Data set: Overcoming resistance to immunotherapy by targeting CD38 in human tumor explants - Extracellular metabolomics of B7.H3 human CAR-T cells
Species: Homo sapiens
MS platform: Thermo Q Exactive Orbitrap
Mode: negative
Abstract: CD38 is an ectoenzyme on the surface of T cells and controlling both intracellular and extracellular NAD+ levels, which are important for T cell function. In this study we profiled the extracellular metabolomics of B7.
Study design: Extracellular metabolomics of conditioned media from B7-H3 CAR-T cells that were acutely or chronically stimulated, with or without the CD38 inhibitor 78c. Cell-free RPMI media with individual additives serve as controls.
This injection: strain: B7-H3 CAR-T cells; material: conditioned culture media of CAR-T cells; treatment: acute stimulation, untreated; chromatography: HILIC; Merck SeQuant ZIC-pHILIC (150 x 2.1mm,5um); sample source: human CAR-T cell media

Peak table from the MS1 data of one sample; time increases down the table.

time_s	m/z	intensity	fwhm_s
542	368.088	1.2e6	6
542	337.105	8.0e5	10
542	215.067	7.0e5	7
542	148.043	5.9e5	22
542	407.082	3.4e5	18
543	310.114	2.8e6	8
543	331.087	1.7e6	8
543	222.998	1.6e6	9
543	197.807	1.6e6	14
543	195.810	1.2e6	11
543	172.061	1.1e6	19
543	199.804	9.4e5	13
543	224.995	6.1e5	7
544	527.122	1.9e6	8
544	102.027	1.7e6	6
544	526.125	1.5e6	6
544	264.072	1.5e6	15
544	268.103	1.3e6	7
544	164.983	1.1e6	10
544	92.047	1.0e6	8
544	112.040	9.4e5	38
544	165.063	6.4e5	11
544	313.032	5.1e5	15
544	211.082	3.7e5	6
544	448.080	3.2e5	9
545	532.155	2.3e6	13
545	540.141	1.6e6	16
545	449.077	1.2e6	13
545	122.061	1.2e6	7
545	425.062	9.9e5	14
545	341.108	7.3e5	9
545	371.099	7.0e5	7
545	385.115	6.6e5	14
545	113.028	4.1e5	7
545	511.110	3.9e5	14
546	235.045	2.4e6	27
546	91.040	1.1e6	9
546	72.993	1.0e6	15
546	225.061	9.5e5	11
546	194.045	7.9e5	11
